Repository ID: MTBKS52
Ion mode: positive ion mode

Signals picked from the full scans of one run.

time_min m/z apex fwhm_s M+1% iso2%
10.71 184.989 2.7e1 6 - -
10.71 595.296 1.7e1 3 - -
10.71 159.966 1.5e1 8 - -
10.71 452.244 1.4e1 4 - -
10.72 115.965 2.5e1 5 - -
10.73 101.069 1.4e1 6 - -
10.73 165.988 1.1e1 7 - -
10.75 100.014 1.5e1 4 - -
10.76 113.016 1.7e1 9 - -
10.76 142.993 1.1e1 6 - -
10.77 111.966 1.6e1 2 - -
10.77 128.954 5.4e1 5 - -
10.77 186.964 5.1e1 5 - -
10.77 117.959 1.5e1 4 - -
10.78 139.991 4.2e1 13 - -
10.79 128.951 5.1e1 24 - -
10.79 540.313 2.3e1 3 - -
10.80 153.988 1.1e1 5 - -
10.81 141.962 6.1e1 4 - -
10.81 130.968 4.7e1 35 - -
10.81 112.957 1.6e1 5 - -
10.82 113.015 1.5e1 5 - -
10.84 157.998 1.1e1 10 - -
10.85 115.968 2.8e1 6 - -
10.85 145.955 2.1e1 4 - -
10.85 169.983 1.7e1 3 - -
10.86 520.274 2.7e1 4 - -
10.87 169.977 1.4e1 7 - -
10.88 143.960 3.2e1 40 - -
10.90 112.519 2.1e1 18 - -
10.91 100.013 1.1e1 5 - -
10.93 115.963 2.8e1 5 - -
10.93 186.958 4.9e1 3 - -
10.96 278.220 2.8e1 3 - -
10.98 184.983 3.1e1 11 - -
10.98 159.964 1.8e1 5 - -
10.98 165.989 1.0e1 2 - -
10.99 169.978 1.4e1 7 - -
10.99 171.995 1.0e1 6 - -
11.01 141.961 6.9e1 18 - -
11.02 278.225 3.0e1 4 - -
11.02 145.955 1.9e1 3 - -
11.02 101.505 1.0e1 6 - -
11.04 111.983 2.4e1 11 - -
11.04 101.073 1.8e1 10 - -
11.06 172.978 1.0e1 6 - -
11.09 158.002 1.6e1 5 - -
11.09 100.011 1.1e1 5 - -
11.09 577.277 2.6e1 4 - -
11.10 130.967 3.5e1 13 - -
11.12 111.983 2.0e1 7 - -
11.13 100.509 4.3e1 108 - -
11.14 243.887 1.6e1 8 - -
11.15 145.959 1.5e1 5 - -
11.15 144.978 1.2e1 4 - -
11.17 113.965 6.8e1 57 14 40
11.17 184.987 3.7e1 9 - -
11.18 143.957 3.0e1 5 - -
11.18 165.988 1.3e1 3 - -
11.19 528.244 1.3e1 2 - -
11.20 558.176 2.0e1 7 - -
11.21 141.956 5.2e1 3 - -
11.22 527.238 4.2e1 5 - -
11.22 487.248 3.0e1 5 - -
11.23 128.952 4.8e1 30 - -
11.23 506.263 1.5e1 3 - -
11.24 527.230 3.6e1 11 - -
11.24 241.882 2.1e1 4 - -
11.24 112.963 1.6e1 7 - -
11.24 291.204 1.1e1 5 - -
11.25 112.520 1.8e1 5 - -
11.26 505.259 4.0e1 5 - -
11.26 169.983 1.4e1 3 - -
11.26 559.175 1.3e1 4 - -
11.27 113.015 1.9e1 25 - -
11.27 287.629 1.1e1 7 - -
11.27 110.519 1.1e1 3 - -
11.29 619.253 1.8e1 6 - -
11.29 500.273 1.2e1 4 - -
11.30 115.965 3.1e1 29 - -
11.32 542.321 2.5e1 4 - -
11.32 144.982 1.4e1 10 - -
11.32 288.631 1.0e1 3 - -
11.33 117.959 1.5e1 4 - -
11.34 452.250 1.5e1 3 - -
11.34 354.272 1.1e1 4 - -
11.36 635.196 2.0e1 6 - -
11.37 111.520 3.5e1 54 - -
11.37 353.271 3.5e1 4 - -
11.37 130.968 3.3e1 43 - -
11.37 632.211 1.4e1 6 - -
11.37 523.300 1.5e1 5 - -
11.37 497.315 1.3e1 3 - -
11.38 579.276 5.3e1 3 - -
11.38 601.280 1.9e1 8 - -
11.38 101.067 1.1e1 5 - -
11.39 140.995 2.4e1 4 - -
11.39 114.971 1.1e1 11 - -
11.40 111.975 1.6e1 4 - -
11.41 139.990 4.9e1 10 - -
11.42 579.285 5.4e1 3 - -
11.43 159.968 1.4e1 7 - -
11.44 145.956 1.4e1 5 - -
11.44 156.984 1.2e1 9 - -
11.45 143.959 3.0e1 4 - -
11.45 366.373 1.9e1 10 - -
11.47 487.253 4.9e1 3 - -
11.48 141.961 5.4e1 6 - -
11.48 186.959 3.6e1 5 - -
11.49 480.290 2.7e1 3 - -
11.49 111.982 1.8e1 4 - -
11.49 460.281 1.6e1 5 - -
11.50 241.885 2.8e1 6 - -
11.50 171.987 1.1e1 4 - -
11.52 128.955 3.6e1 5 - -
11.52 287.633 1.2e1 5 - -
11.53 139.986 4.3e1 2 - -
11.53 542.324 3.9e1 6 - -
11.53 184.985 3.5e1 8 - -
11.53 288.628 1.8e1 9 - -
11.53 259.209 1.4e1 5 - -
11.53 469.126 1.1e1 5 - -
11.53 143.963 4.1e1 10 - -
11.53 100.507 3.8e1 4 - -
11.53 452.243 3.3e1 7 - -
11.53 558.177 2.3e1 4 - -
11.53 165.984 1.4e1 13 - -
11.54 469.237 6.9e1 11 - -
11.55 505.251 2.5e1 4 - -
11.55 412.216 1.9e1 5 37 -
11.55 532.352 1.6e1 4 - -
11.55 159.963 1.2e1 6 - -
11.56 507.271 2.6e1 5 - -
11.56 144.983 1.2e1 5 - -
11.57 619.253 1.6e1 6 - -
11.58 182.971 3.9e1 8 - -
11.58 334.251 2.2e1 5 - -
11.59 113.014 2.4e1 19 - -
11.59 497.319 1.1e1 5 - -
11.59 186.963 4.4e1 7 - -
11.59 115.969 2.8e1 4 - -
11.59 558.166 2.0e1 2 - -
11.60 527.239 6.5e1 8 - -
11.60 165.989 1.4e1 6 - -
11.60 100.009 1.2e1 5 - -
11.61 141.964 6.5e1 9 - -
11.62 139.991 4.4e1 4 - -
11.62 130.963 2.5e1 4 - -
11.62 110.519 1.0e1 6 - -
11.64 579.281 3.9e1 11 - -
11.64 111.980 1.5e1 8 - -
11.64 169.979 1.3e1 4 - -
11.65 537.299 6.6e1 6 - -
11.65 159.965 1.2e1 4 - -
11.67 354.276 2.4e1 4 - -
11.67 101.070 1.9e1 4 - -
11.69 184.986 4.5e1 6 - -
11.69 145.957 2.2e1 4 - -
11.70 139.987 4.8e1 9 - -
11.70 111.520 3.3e1 10 - -
11.70 241.882 2.7e1 4 - -
11.72 580.280 1.4e1 6 - -
11.72 112.969 1.2e1 3 - -
11.74 140.998 3.3e1 21 - -
11.75 139.991 4.7e1 5 - -
11.75 115.964 3.2e1 4 - -
11.75 114.974 1.0e1 8 - -
11.75 141.959 5.6e1 7 - -
11.76 243.892 1.5e1 5 - -
11.79 279.233 6.0e1 8 - -
11.79 110.018 4.5e1 140 - -
11.79 337.273 3.4e1 8 - -
11.80 128.949 3.3e1 5 - -
11.80 140.953 1.6e1 9 - -
11.81 579.286 1.5e1 6 - -
11.82 337.277 3.2e1 4 - -
11.86 140.995 3.1e1 10 - -
11.86 385.284 1.0e1 4 - -
11.86 366.377 2.5e1 4 - -
11.87 523.281 1.5e1 3 - -
11.89 113.016 2.2e1 10 - -
11.90 497.342 1.1e1 2 - -
11.91 141.957 6.2e1 4 - -
11.92 169.980 1.4e1 4 - -
11.94 111.980 1.4e1 11 - -
11.96 186.962 5.0e1 7 - -
11.97 158.960 5.9e1 8 - -
11.97 112.965 1.2e1 7 - -
11.98 140.990 3.2e1 6 - -
11.98 241.885 2.4e1 4 - -
11.98 291.255 2.2e1 4 - -
11.98 126.975 1.0e1 3 - -
11.99 125.970 1.8e1 5 - -
11.99 144.985 1.3e1 5 - -
12.00 528.407 3.5e1 7 - -
12.00 137.971 1.9e1 3 - -
12.00 100.013 1.7e1 8 - -
12.00 616.462 1.1e1 4 - -
12.01 529.423 1.4e1 4 - -
12.02 112.519 2.8e1 3 - -
12.02 165.989 2.4e1 6 - -
12.03 454.376 2.7e1 5 - -
12.03 485.392 2.1e1 7 - -
12.03 503.352 1.9e1 5 - -
12.03 117.958 1.7e1 12 - -
12.03 467.348 1.6e1 6 - -
12.05 424.351 2.0e1 3 - -
12.05 327.244 1.8e1 4 - -
12.06 140.996 3.2e1 5 - -
12.06 322.300 1.8e1 4 - -
12.06 114.078 1.0e1 3 - -
12.07 484.385 6.3e1 9 - -
12.07 101.071 1.5e1 13 - -
12.07 403.296 1.3e1 9 - -
12.08 396.333 6.4e1 7 - -
12.08 423.336 3.7e1 9 - -
12.08 186.962 3.7e1 2 - -
12.08 498.392 2.0e1 3 - -
12.08 130.964 1.9e1 6 - -
12.09 141.962 7.0e1 16 - -
12.09 396.338 5.0e1 8 - -
12.09 410.349 4.0e1 6 - -
12.09 113.018 2.7e1 6 - -
12.10 379.307 6.7e1 10 - -
12.10 380.325 3.5e1 4 - -
12.10 256.914 1.1e1 2 - -
12.10 243.877 1.0e1 5 - -
12.11 336.286 3.6e1 3 - -
12.11 380.331 3.0e1 7 33 -
12.11 125.969 1.3e1 9 - -
12.12 112.516 2.3e1 6 - -
12.13 223.991 2.3e1 4 - -
12.14 454.292 4.7e1 8 39 -
12.14 241.883 3.0e1 5 - -
12.14 112.963 1.4e1 6 - -
12.16 223.983 2.0e1 3 - -
12.16 130.971 1.9e1 5 - -
12.16 393.321 1.6e1 6 - -
12.17 113.014 2.2e1 3 - -
12.18 141.000 2.2e1 4 - -
12.19 143.961 5.1e1 33 - -
12.19 159.966 1.4e1 5 - -
12.19 144.976 1.1e1 3 - -
12.20 327.248 3.6e1 5 - -
12.22 184.986 4.9e1 32 - -
12.22 371.277 4.6e1 4 - -
12.24 130.967 2.1e1 5 - -
12.24 117.959 1.7e1 4 - -
12.24 349.291 1.6e1 6 - -
12.24 313.900 1.2e1 9 - -
12.25 113.966 6.0e1 46 - -
12.25 110.018 4.8e1 87 - -
12.25 128.955 2.3e1 4 - -
12.26 101.010 1.4e1 9 - -
12.27 449.278 1.9e1 4 - -
12.27 130.965 1.4e1 3 - -
12.27 156.987 1.3e1 4 - -
12.28 522.354 5.3e1 11 - -
12.28 405.266 2.1e1 6 - -
12.28 493.311 1.9e1 5 - -
12.28 100.012 1.7e1 7 - -
12.29 165.989 2.5e1 18 - -
12.30 108.964 1.1e1 6 - -
12.30 158.964 5.6e1 10 - -
12.30 159.967 1.2e1 4 - -
12.32 579.293 3.2e1 9 - -
12.32 113.015 3.0e1 9 - -
12.32 245.880 1.1e1 5 - -
12.33 223.989 2.7e1 8 - -
12.34 241.886 2.7e1 22 - -
12.34 142.990 2.0e1 9 - -
12.35 579.286 1.7e1 4 - -
12.35 138.969 1.4e1 4 - -
12.35 158.002 1.5e1 6 - -
12.37 143.962 5.0e1 6 - -
12.37 186.966 4.3e1 6 - -
12.37 149.947 1.3e1 6 - -
12.37 171.991 1.0e1 3 - -
12.38 156.990 1.3e1 5 - -
12.39 143.958 4.5e1 15 - -
12.40 140.955 2.4e1 6 - -
12.41 283.224 1.5e1 4 - -
12.41 415.302 1.4e1 7 - -
12.41 114.076 1.0e1 2 - -
12.41 117.959 1.6e1 12 - -
12.44 101.068 2.0e1 9 - -
12.45 128.951 3.1e1 21 - -
12.45 165.984 2.6e1 5 - -
12.46 125.964 1.7e1 2 - -
12.47 158.963 5.8e1 13 - -
12.48 153.982 1.1e1 7 - -
12.49 112.956 1.0e1 6 - -
12.50 145.955 2.3e1 6 - -
12.51 110.516 1.0e1 5 - -
12.52 100.012 2.0e1 7 - -
12.52 245.889 1.4e1 8 - -
12.53 113.015 2.5e1 6 - -
12.53 243.885 2.3e1 3 - -
12.54 242.889 1.0e1 4 - -
12.55 128.956 2.3e1 4 - -
12.56 184.987 4.9e1 5 - -
12.56 517.372 2.3e1 5 - -
12.57 114.015 1.1e1 4 - -
12.58 158.006 1.2e1 3 - -
12.59 184.990 5.5e1 5 - -
12.59 523.351 2.4e1 5 - -
12.59 113.018 2.4e1 6 - -
12.61 556.449 1.2e1 4 - -
12.63 111.520 5.0e1 62 - -
12.63 165.990 2.6e1 3 - -
12.63 149.022 2.9e1 9 - -
12.63 140.956 2.7e1 5 - -
12.64 141.962 7.0e1 10 - -
12.64 154.966 3.1e1 7 - -
12.64 468.392 1.9e1 4 - -
12.64 512.406 1.6e1 5 - -
12.65 473.336 3.6e1 5 - -
12.65 340.353 2.7e1 4 - -
12.65 100.959 1.1e1 5 - -
12.67 108.963 1.3e1 18 - -
12.68 184.986 6.7e1 5 - -
12.68 340.361 2.7e1 7 - -
12.68 195.993 1.4e1 7 - -
12.70 101.072 2.4e1 6 - -
12.70 144.987 1.7e1 5 - -
12.71 115.962 3.2e1 6 - -
12.71 125.965 1.6e1 3 - -
12.71 126.971 1.1e1 8 - -
12.72 140.995 5.2e1 28 - -
12.72 158.959 5.0e1 2 - -
12.72 172.973 1.1e1 4 - -
12.74 186.972 3.7e1 6 - -
12.74 256.911 1.1e1 10 - -
12.75 158.964 4.9e1 5 - -
12.75 149.028 1.0e1 8 - -
12.76 113.016 3.6e1 8 - -
12.76 112.517 2.7e1 45 - -
12.79 145.954 2.2e1 6 - -
12.81 429.319 5.5e1 20 - -
12.81 165.985 2.7e1 5 - -
12.82 223.989 3.3e1 24 - -
12.84 115.966 3.5e1 37 - -
12.85 108.963 1.5e1 3 - -
12.85 407.344 1.2e1 5 - -
12.85 143.963 5.9e1 4 - -
12.85 141.957 5.4e1 5 - -
12.85 111.979 1.4e1 3 - -
12.86 113.017 2.7e1 5 - -
12.86 137.964 1.4e1 2 - -
12.87 154.970 4.4e1 4 - -
12.88 385.293 4.8e1 7 - -
12.88 101.073 2.2e1 7 - -
12.88 117.957 1.7e1 8 - -
12.89 100.011 2.3e1 8 - -
12.89 158.005 1.0e1 5 - -
12.90 141.964 6.3e1 5 - -
12.90 158.962 5.2e1 23 - -
12.90 145.957 2.9e1 5 - -
12.91 341.262 2.6e1 5 - -
12.92 223.987 2.9e1 9 - -
12.92 165.987 2.3e1 4 - -
12.92 125.971 1.8e1 8 - -
12.92 245.879 1.3e1 8 - -
12.93 115.967 3.4e1 6 - -
12.94 113.963 4.1e1 3 - -
12.94 101.073 2.6e1 6 - -
12.94 101.508 1.4e1 9 - -
12.95 126.969 1.2e1 2 - -
12.96 154.974 3.9e1 8 - -
12.96 100.014 1.9e1 6 - -
12.96 101.070 1.7e1 4 - -
12.96 258.896 1.5e1 3 - -
12.97 101.009 1.1e1 6 - -
12.98 141.956 5.2e1 4 - -
12.99 178.986 1.6e1 3 - -
13.00 140.993 3.7e1 11 - -
13.00 429.323 3.1e1 6 - -
13.00 195.994 1.4e1 8 - -
13.01 115.964 3.1e1 6 - -
13.01 114.081 1.1e1 3 - -
13.02 241.885 3.2e1 15 - -
13.03 113.017 3.1e1 12 - -
13.03 243.884 3.0e1 10 - -
13.03 117.969 1.1e1 2 - -
13.04 140.953 2.6e1 5 - -
13.04 137.966 2.2e1 4 - -
13.06 340.357 4.8e1 7 - -
13.06 154.969 3.4e1 7 - -
13.07 223.985 3.3e1 5 - -
13.08 341.266 3.2e1 6 - -
13.09 142.989 2.7e1 6 - -
13.09 138.977 2.1e1 5 - -
13.10 115.966 4.1e1 7 - -
13.10 142.993 1.9e1 5 - -
13.11 100.011 2.0e1 20 - -
13.12 183.968 1.1e1 9 - -
13.12 337.273 5.0e1 7 - -
13.12 509.290 2.1e1 7 - -
13.13 165.985 2.9e1 8 - -
13.13 125.968 1.8e1 7 - -
